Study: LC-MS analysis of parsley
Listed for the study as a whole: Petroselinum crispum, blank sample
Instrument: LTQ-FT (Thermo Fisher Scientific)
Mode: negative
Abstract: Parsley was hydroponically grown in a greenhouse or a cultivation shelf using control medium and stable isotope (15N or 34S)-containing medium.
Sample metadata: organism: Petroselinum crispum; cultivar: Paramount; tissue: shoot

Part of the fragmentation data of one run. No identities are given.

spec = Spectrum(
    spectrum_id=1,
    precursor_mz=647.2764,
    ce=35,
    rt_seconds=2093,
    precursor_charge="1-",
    peaks={221.9248: 17, 243.1299: 19, 270.8346: 19, 275.0422: 17, 275.1024: 18, 291.0898: 27, 425.1947: 32, 450.5049: 25, 451.0793: 22, 451.2379: 21, 451.2681: 14, 480.1093: 16, 481.1396: 50, 481.3187: 15, 502.5076: 35, 509.1478: 44, 515.9437: 15, 515.9860: 16, 516.2416: 27, 516.3447: 25, 517.3517: 19, 517.5945: 34, 519.2153: 95, 519.5703: 16, 520.9922: 24, 521.2472: 18, 521.3168: 15, 525.6012: 14, 540.9237: 16, 544.6871: 22, 559.4515: 41, 560.1911: 29, 560.3268: 47, 562.9563: 64, 612.3254: 17, 612.6520: 100}
)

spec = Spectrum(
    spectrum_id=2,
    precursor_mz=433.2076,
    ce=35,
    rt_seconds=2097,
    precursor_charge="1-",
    peaks={113.0080: 40, 113.0260: 42, 125.9276: 35, 149.1392: 31, 149.9006: 50, 149.9283: 38, 159.0286: 35, 247.0579: 43, 247.0737: 32, 247.0928: 39, 254.0040: 46, 273.8262: 36, 300.0202: 37, 300.0947: 43, 300.1608: 34, 325.1605: 100, 335.6651: 37, 376.8391: 40, 381.7658: 32, 389.1622: 46, 389.1883: 43, 411.0712: 40, 422.7024: 59, 422.7377: 35, 422.7886: 31, 422.8296: 35, 422.8907: 31, 422.9353: 32}
)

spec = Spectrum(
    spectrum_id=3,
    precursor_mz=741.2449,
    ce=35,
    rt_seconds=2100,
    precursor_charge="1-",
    peaks={210.1240: 24, 211.9019: 23, 242.9821: 31, 330.7512: 21, 331.8364: 23, 429.0335: 22, 434.1472: 22, 449.7355: 34, 449.8280: 25, 490.7153: 27, 516.2431: 38, 516.8159: 23, 516.9757: 50, 517.6019: 26, 517.7278: 41, 519.2175: 88, 531.1921: 25, 543.2357: 22, 559.3438: 25, 560.3267: 80, 561.1971: 61, 561.2559: 22, 562.5240: 42, 562.9563: 100, 580.5410: 35, 607.4890: 29, 612.5153: 22, 612.6545: 72, 612.7960: 27, 614.1593: 77, 657.5197: 21, 671.9767: 42, 673.2328: 53, 675.8536: 26, 676.8849: 27, 677.0349: 86}
)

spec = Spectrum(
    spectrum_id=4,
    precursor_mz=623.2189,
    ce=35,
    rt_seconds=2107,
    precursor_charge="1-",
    peaks={203.1640: 15, 218.9221: 15, 228.9305: 19, 228.9602: 16, 325.1400: 43, 327.7449: 32, 366.2870: 17, 366.3688: 14, 366.4235: 22, 367.6659: 14, 367.6960: 14, 368.6939: 28, 373.1153: 19, 373.1430: 18, 373.1723: 13, 407.6707: 16, 407.7613: 13, 442.0547: 16, 443.6787: 15, 443.7276: 16, 443.7785: 16, 443.8693: 14, 443.9449: 15, 483.0746: 42, 483.7246: 38, 483.9969: 18, 516.8577: 18, 516.9813: 76, 519.2178: 100, 520.4818: 15, 520.5794: 13, 520.7248: 41, 552.8903: 13, 560.3266: 65, 562.0770: 86, 562.1997: 21}
)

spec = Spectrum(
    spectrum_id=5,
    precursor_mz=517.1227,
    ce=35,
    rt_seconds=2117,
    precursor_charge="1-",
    peaks={133.1657: 48, 159.8891: 64, 174.0862: 28, 204.9473: 26, 247.8814: 31, 250.1185: 31, 250.1311: 28, 250.1414: 26, 263.2202: 63, 309.6736: 29, 397.6872: 29, 397.8081: 44, 413.1445: 100, 413.1954: 33, 419.3070: 29, 425.1992: 78, 481.1473: 35, 481.2468: 34, 483.7293: 76, 491.0738: 29, 491.2537: 28}
)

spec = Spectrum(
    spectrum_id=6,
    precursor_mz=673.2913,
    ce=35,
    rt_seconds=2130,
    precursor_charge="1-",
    peaks={276.2159: 13, 325.0471: 12, 325.1231: 15, 325.1473: 21, 450.7996: 31, 450.9638: 16, 461.3882: 16, 480.4964: 28, 480.7860: 16, 481.8880: 19, 482.1022: 35, 482.4325: 33, 485.1526: 19, 485.3669: 15, 516.9764: 33, 517.4824: 14, 517.6041: 18, 517.7241: 89, 517.7979: 12, 519.9724: 13, 520.2195: 29, 523.0345: 16, 531.8687: 13, 531.9524: 12, 552.6068: 14, 552.8394: 13, 560.3255: 58, 561.2034: 49, 563.2770: 18, 563.3337: 13, 575.1434: 100, 577.2128: 15, 611.4765: 13, 611.6154: 22, 614.1716: 55, 614.7454: 78}
)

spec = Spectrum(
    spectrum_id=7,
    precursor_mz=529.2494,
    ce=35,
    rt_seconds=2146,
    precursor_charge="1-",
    peaks={153.1053: 19, 153.9682: 23, 190.8539: 16, 215.0447: 16, 219.9874: 20, 220.0415: 17, 220.0482: 20, 226.0166: 17, 258.2289: 23, 258.2854: 25, 258.7196: 17, 258.7395: 17, 297.9832: 17, 345.2296: 16, 371.9169: 19, 391.8332: 26, 420.0721: 17, 425.2041: 32, 448.3323: 17, 448.5388: 15, 450.7925: 15, 450.9404: 22, 451.0712: 23, 483.7278: 36, 502.3502: 25, 502.5093: 36, 512.5581: 18, 516.8549: 18, 516.9810: 100, 517.3539: 36, 517.7197: 62, 518.8477: 19, 519.2173: 92, 519.8252: 27, 519.9674: 19, 520.0861: 34}
)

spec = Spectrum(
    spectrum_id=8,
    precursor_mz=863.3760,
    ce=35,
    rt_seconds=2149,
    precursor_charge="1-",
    peaks={244.2684: 12, 253.0746: 12, 253.2262: 13, 254.0025: 23, 453.2377: 14, 453.3622: 18, 483.0770: 26, 504.3704: 13, 518.0952: 29, 519.2177: 47, 520.3240: 11, 520.7293: 22, 530.4475: 11, 536.1222: 73, 537.1274: 100, 560.0463: 17, 560.3288: 38, 561.2047: 39, 561.7942: 11, 561.9745: 11, 612.6537: 50, 613.7024: 25, 614.1447: 11, 614.7449: 66, 614.9425: 19, 615.8026: 28, 648.4615: 13, 662.3671: 13, 746.8265: 15, 747.1016: 53, 750.2127: 28, 750.3748: 13, 750.6792: 12, 790.4290: 12, 828.7440: 22, 843.1142: 69}
)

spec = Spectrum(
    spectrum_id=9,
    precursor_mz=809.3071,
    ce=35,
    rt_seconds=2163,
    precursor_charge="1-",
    peaks={268.0747: 20, 268.1216: 26, 310.3400: 20, 340.7372: 19, 450.2322: 20, 450.5027: 27, 450.7999: 30, 458.1588: 23, 458.2939: 22, 474.9880: 26, 480.1244: 20, 480.1752: 26, 480.4943: 42, 480.9113: 20, 481.1391: 67, 482.1045: 51, 482.4235: 42, 483.0753: 27, 483.2530: 52, 483.5327: 23, 483.7268: 48, 502.5912: 20, 515.3688: 23, 516.9777: 56, 517.7244: 55, 517.9578: 25, 518.4639: 22, 518.8476: 33, 519.2163: 79, 520.7164: 24, 539.6806: 22, 562.6707: 24, 611.4546: 25, 614.1670: 100, 786.2257: 24, 789.1962: 21}
)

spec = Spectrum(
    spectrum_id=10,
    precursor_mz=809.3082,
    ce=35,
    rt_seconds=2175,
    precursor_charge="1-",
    peaks={239.0919: 19, 263.2342: 28, 280.8505: 29, 393.4533: 18, 469.3846: 20, 469.4451: 24, 483.0729: 23, 483.2466: 36, 483.7246: 46, 502.5161: 47, 516.9772: 92, 517.7289: 44, 518.4738: 27, 518.7867: 25, 520.3477: 35, 520.7042: 40, 520.7974: 24, 537.5831: 20, 560.7690: 55, 562.5153: 18, 562.9587: 100, 597.7325: 20, 597.9432: 17, 610.5716: 74, 612.6541: 87, 613.7059: 36, 614.0446: 19, 614.1932: 63, 614.7498: 81, 615.4750: 22, 688.4484: 20, 688.6729: 17, 746.7016: 21, 747.0969: 47, 748.6442: 44, 774.5665: 21}
)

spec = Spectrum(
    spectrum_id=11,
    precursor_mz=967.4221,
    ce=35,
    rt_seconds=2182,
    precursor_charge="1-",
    peaks={291.0195: 15, 325.9081: 26, 352.1298: 16, 449.9579: 23, 450.2183: 24, 468.4407: 15, 476.5479: 15, 488.8918: 18, 488.9647: 18, 489.2912: 18, 489.4663: 16, 517.5989: 21, 517.7220: 100, 518.0906: 45, 552.5679: 16, 560.3198: 39, 562.6689: 16, 562.8151: 18, 562.9582: 86, 571.8812: 17, 571.9966: 20, 572.1511: 28, 610.5721: 45, 612.6503: 73, 614.6524: 19, 690.8539: 15, 721.6405: 14, 748.8929: 20, 783.3378: 23, 808.5215: 15, 808.8086: 20, 842.3806: 19, 900.6619: 16, 912.8353: 14, 913.7022: 15, 962.2618: 68}
)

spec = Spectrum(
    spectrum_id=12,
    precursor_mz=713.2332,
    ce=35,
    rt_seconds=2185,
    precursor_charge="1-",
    peaks={211.8167: 15, 266.8158: 23, 325.0919: 14, 325.1579: 27, 340.7037: 17, 340.7318: 12, 381.3502: 12, 387.1305: 100, 424.4020: 12, 483.0750: 30, 502.3167: 16, 515.7513: 15, 515.9637: 14, 516.2342: 21, 516.7228: 19, 516.8414: 12, 516.9805: 37, 537.8577: 18, 559.3751: 15, 560.3198: 51, 561.1990: 19, 561.4905: 16, 561.9551: 12, 562.0781: 72, 562.6333: 19, 562.7863: 15, 562.9547: 44, 563.8505: 30, 610.2421: 12, 610.5717: 35, 612.6521: 69, 612.9121: 13, 614.1901: 68, 614.4454: 17, 672.8602: 12, 675.5414: 15}
)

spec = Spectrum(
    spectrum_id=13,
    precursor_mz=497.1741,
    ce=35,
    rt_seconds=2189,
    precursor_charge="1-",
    peaks={173.0816: 64, 197.0816: 3, 215.0923: 7, 245.1026: 3, 275.1132: 11, 335.1338: 100, 483.0753: 2}
)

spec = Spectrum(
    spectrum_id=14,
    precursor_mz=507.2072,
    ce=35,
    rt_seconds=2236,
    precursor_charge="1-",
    peaks={147.9298: 21, 175.1303: 11, 215.9466: 13, 215.9584: 10, 227.1658: 15, 246.7880: 15, 246.8045: 11, 299.2306: 10, 299.2935: 15, 354.8506: 10, 377.6801: 15, 416.1165: 14, 425.2119: 16, 435.5271: 11, 435.6516: 10, 448.8325: 24, 450.5060: 32, 461.1318: 10, 461.2020: 100, 461.2557: 11, 479.8549: 27, 480.4934: 34, 480.5518: 12}
)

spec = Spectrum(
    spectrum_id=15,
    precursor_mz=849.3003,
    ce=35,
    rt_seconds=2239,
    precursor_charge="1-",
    peaks={266.8328: 19, 266.8938: 18, 283.8725: 17, 306.1704: 22, 327.7440: 31, 397.8583: 19, 436.0866: 17, 437.1519: 19, 460.4879: 23, 480.1862: 17, 480.3520: 18, 480.4950: 33, 488.5209: 19, 516.0145: 19, 516.9761: 43, 517.6057: 28, 518.7163: 18, 518.8361: 47, 519.0245: 18, 561.2013: 71, 562.5191: 28, 562.6813: 22, 563.8394: 68, 612.6552: 100, 614.1803: 36, 655.2015: 20, 710.8338: 20, 711.0159: 17, 717.5544: 27, 749.3729: 17, 750.2209: 73, 839.1733: 43, 841.1448: 25, 846.7350: 21, 847.0826: 51, 847.3364: 17}
)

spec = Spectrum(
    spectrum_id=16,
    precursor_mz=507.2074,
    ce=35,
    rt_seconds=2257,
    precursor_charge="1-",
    peaks={143.9915: 26, 216.7726: 38, 216.7938: 25, 264.7258: 27, 264.7365: 25, 284.3067: 30, 304.2222: 41, 304.3348: 25, 311.9560: 34, 325.0764: 25, 325.1409: 88, 343.0088: 35, 382.2556: 28, 439.7582: 28, 479.8483: 79, 480.9203: 39, 481.0232: 26, 481.7820: 51, 482.1053: 100, 482.2161: 34, 482.2721: 26, 483.0765: 99}
)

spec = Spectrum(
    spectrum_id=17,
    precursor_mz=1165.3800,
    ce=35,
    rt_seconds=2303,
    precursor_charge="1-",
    peaks={325.1738: 29, 395.2013: 19, 419.6926: 14, 494.9769: 24, 502.5244: 20, 516.8498: 21, 517.5889: 14, 517.7245: 25, 519.2178: 40, 519.3354: 15, 519.5994: 28, 552.3037: 22, 552.3865: 15, 560.3257: 42, 561.2079: 43, 562.0799: 46, 607.9040: 28, 610.5742: 34, 612.4768: 15, 612.6521: 72, 614.0486: 14, 614.2009: 38, 614.7505: 88, 675.5329: 17, 750.2111: 78, 832.1160: 16, 832.3834: 14, 839.1788: 38, 843.1099: 100, 847.0780: 33, 961.7707: 14, 964.8475: 80, 981.0112: 25, 1053.7186: 16, 1121.9797: 15, 1124.1449: 73}
)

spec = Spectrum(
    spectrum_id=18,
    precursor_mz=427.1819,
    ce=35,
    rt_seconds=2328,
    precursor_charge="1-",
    peaks={129.8624: 33, 129.8652: 40, 135.1185: 47, 135.1320: 46, 153.8242: 40, 158.0406: 36, 257.3115: 41, 292.1604: 41, 292.1846: 54, 299.9902: 40, 325.1633: 100, 345.2149: 53, 345.3169: 74, 345.3654: 38, 345.3993: 52}
)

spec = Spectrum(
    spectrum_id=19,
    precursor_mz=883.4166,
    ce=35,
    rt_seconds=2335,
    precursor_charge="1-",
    peaks={314.0641: 26, 395.8875: 25, 429.7952: 37, 479.8543: 68, 481.4776: 24, 481.7536: 25, 481.9890: 33, 482.1044: 43, 482.4283: 62, 502.5271: 49, 516.2242: 52, 517.7214: 72, 518.8409: 67, 531.3585: 35, 559.6264: 31, 559.8867: 36, 560.3281: 80, 561.2021: 62, 562.5313: 32, 563.3530: 24, 563.8398: 82, 569.9454: 33, 610.5729: 76, 612.6530: 72, 614.2043: 64, 614.7490: 100, 677.0344: 77, 709.3190: 26, 746.3499: 25, 750.2158: 79, 751.7739: 54, 799.2949: 24, 799.5128: 25, 836.3658: 33, 844.7860: 33, 845.1005: 26}
)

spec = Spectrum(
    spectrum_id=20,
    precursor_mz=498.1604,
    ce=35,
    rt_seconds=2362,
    peaks={130.9017: 3, 139.1460: 4, 161.0453: 11, 164.8493: 3, 174.9968: 3, 175.0246: 40, 178.8942: 3, 180.7805: 4, 180.8085: 5, 180.8230: 3, 255.8191: 4, 298.3175: 3, 319.7935: 7, 321.1912: 92, 325.1605: 7, 379.2376: 3, 391.1992: 13, 402.2056: 3, 402.2518: 4, 402.2834: 3, 414.2764: 3, 414.3495: 4, 417.1830: 6, 417.2131: 13, 435.2224: 13, 437.2022: 100, 437.2898: 4, 437.3586: 5, 456.1479: 4, 456.2566: 5, 456.4593: 3, 461.2006: 22, 479.2135: 79, 479.2945: 5, 479.4700: 4, 482.8713: 3}
)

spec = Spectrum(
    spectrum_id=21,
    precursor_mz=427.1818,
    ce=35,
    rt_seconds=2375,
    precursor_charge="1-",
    peaks={108.1054: 46, 113.9935: 77, 129.9116: 57, 158.9433: 91, 171.9484: 100, 171.9606: 70, 201.0621: 56, 235.9866: 50, 292.3563: 54, 317.2197: 83, 355.8746: 52, 372.8126: 59, 372.8346: 62, 421.4576: 66}
)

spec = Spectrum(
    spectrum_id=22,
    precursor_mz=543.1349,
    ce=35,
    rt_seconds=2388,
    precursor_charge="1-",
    peaks={147.0724: 23, 184.0291: 22, 196.1191: 20, 206.0054: 28, 296.1983: 15, 310.8214: 11, 310.8953: 18, 310.9573: 12, 311.0144: 12, 311.0312: 14, 327.7560: 34, 347.8253: 13, 373.9397: 12, 375.9060: 21, 381.3659: 13, 487.0752: 12, 487.1470: 11, 516.7713: 14, 516.8463: 13, 516.9804: 63, 517.6009: 21, 517.7200: 100, 517.8857: 13, 518.1012: 27, 518.4698: 42, 518.8411: 42, 518.8966: 13, 519.1053: 12, 520.6030: 19, 520.7174: 22}
)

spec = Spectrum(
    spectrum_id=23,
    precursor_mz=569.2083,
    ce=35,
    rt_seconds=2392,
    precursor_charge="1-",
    peaks={210.9295: 20, 241.0543: 20, 241.1639: 22, 252.2775: 20, 252.3162: 19, 258.7597: 24, 258.8558: 22, 298.0512: 32, 325.1477: 52, 381.0127: 37, 393.2148: 100, 393.2663: 30, 397.2014: 26, 448.4178: 20, 448.4851: 22, 448.5453: 39, 479.8569: 68, 497.1458: 24, 497.3127: 20, 516.8030: 26, 518.4678: 48, 518.7072: 29, 518.9546: 19, 519.2175: 99, 519.2815: 20, 525.0954: 31, 525.2178: 45, 539.7499: 27, 560.6235: 22, 560.7601: 49, 560.9493: 22, 561.1990: 55, 561.7402: 19, 561.8852: 20, 562.1743: 19, 563.8382: 79}
)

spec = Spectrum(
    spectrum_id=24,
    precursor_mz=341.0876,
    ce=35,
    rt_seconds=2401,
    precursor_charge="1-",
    peaks={137.0244: 100, 137.0695: 2, 163.8714: 3, 164.0477: 8, 178.9867: 2, 179.0715: 60, 185.0379: 2, 260.3226: 2}
)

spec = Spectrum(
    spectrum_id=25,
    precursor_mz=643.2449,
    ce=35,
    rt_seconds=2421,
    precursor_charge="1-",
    peaks={210.2026: 12, 210.2388: 13, 222.1645: 14, 230.0339: 12, 230.0446: 16, 329.2895: 14, 329.3118: 12, 428.0435: 24, 481.1357: 50, 481.2025: 18, 482.0997: 41, 516.2321: 26, 517.0333: 16, 517.7218: 100, 518.8442: 49, 523.0442: 14, 523.2542: 19, 537.1892: 12, 537.3575: 14, 552.7618: 42, 562.5167: 20, 563.5262: 16, 563.8406: 46, 563.9022: 16, 575.4034: 13, 608.5815: 13, 610.4124: 19, 610.5708: 30, 610.8043: 19, 612.6512: 59, 612.9857: 16, 614.0377: 14, 614.1743: 73, 614.7456: 62}
)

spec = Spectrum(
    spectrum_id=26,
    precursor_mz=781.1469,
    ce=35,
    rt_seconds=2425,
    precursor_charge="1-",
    peaks={239.2248: 24, 260.0252: 21, 290.8567: 24, 290.9351: 23, 307.0978: 38, 374.9857: 26, 387.2352: 34, 394.8398: 46, 418.8235: 22, 466.4001: 23, 480.1738: 23, 480.2796: 35, 480.4971: 35, 481.9525: 30, 482.1044: 43, 517.3511: 29, 520.2679: 23, 520.3451: 32, 520.7114: 45, 521.5695: 37, 535.5828: 20, 537.7840: 20, 559.1495: 23, 559.4522: 28, 561.2025: 82, 561.6400: 35, 563.8402: 49, 579.0746: 35, 589.9730: 23, 610.5729: 63, 612.6525: 62, 613.7020: 75, 614.1857: 100, 614.7443: 73, 726.7959: 21, 746.7103: 26}
)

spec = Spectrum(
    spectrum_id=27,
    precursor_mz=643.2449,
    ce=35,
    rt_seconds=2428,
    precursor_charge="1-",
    peaks={193.9274: 21, 382.1708: 24, 394.8294: 38, 447.7953: 17, 448.1333: 17, 460.6921: 16, 472.5421: 13, 481.1369: 52, 482.1079: 46, 482.1575: 14, 482.2133: 14, 505.4675: 29, 516.2371: 32, 516.3297: 13, 516.4821: 24, 516.7396: 40, 518.9590: 15, 519.0784: 15, 519.2186: 81, 534.9309: 15, 535.3185: 15, 560.3256: 51, 561.8528: 16, 562.6739: 25, 562.9604: 100, 593.8972: 17, 593.9974: 16, 610.2432: 23, 610.5770: 50, 612.5726: 16, 612.6526: 27, 613.4899: 18, 613.6412: 14, 614.1678: 87, 614.8995: 15, 614.9346: 13}
)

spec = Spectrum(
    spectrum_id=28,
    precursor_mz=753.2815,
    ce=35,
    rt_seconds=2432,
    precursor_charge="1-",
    peaks={211.1270: 17, 307.7472: 20, 325.0817: 21, 325.1677: 41, 344.4002: 16, 386.4268: 17, 391.3248: 17, 397.1988: 18, 427.4607: 17, 427.4993: 16, 450.5117: 44, 460.8472: 20, 481.1405: 36, 483.7245: 36, 516.8495: 24, 516.9767: 19, 518.0927: 26, 518.4642: 37, 518.7241: 20, 518.8301: 21, 519.2185: 100, 520.2328: 25, 520.4686: 22, 520.7198: 41, 522.2401: 24, 522.3738: 20, 561.2051: 41, 562.9586: 66, 563.8445: 54, 584.3182: 19, 612.6511: 21, 614.4316: 22, 677.0232: 38, 685.9064: 25, 749.4391: 21, 749.6310: 19}
)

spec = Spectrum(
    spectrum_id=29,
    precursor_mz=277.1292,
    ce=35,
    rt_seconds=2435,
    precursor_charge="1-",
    peaks={95.0263: 62, 152.8042: 48, 152.8082: 47, 198.7659: 100, 248.0873: 58, 248.8689: 49, 248.8941: 49}
)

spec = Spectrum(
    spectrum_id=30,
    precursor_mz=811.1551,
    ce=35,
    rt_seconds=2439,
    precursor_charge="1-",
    peaks={257.1038: 18, 273.7525: 18, 278.8472: 20, 302.1911: 18, 323.8406: 18, 323.9259: 19, 332.2775: 18, 338.2968: 21, 432.4259: 18, 437.6508: 21, 437.7768: 17, 440.3343: 18, 472.4810: 25, 472.8027: 29, 502.4994: 33, 516.8551: 21, 517.3486: 20, 517.6603: 19, 517.7215: 100, 518.4698: 56, 519.1156: 41, 519.2148: 92, 521.1152: 19, 521.4665: 28, 560.3248: 45, 561.2015: 64, 561.6375: 31, 562.0813: 99, 563.8386: 68, 614.0530: 20, 614.1595: 68, 660.5363: 22, 663.7614: 21, 748.6562: 60, 749.4203: 17, 750.2172: 71}
)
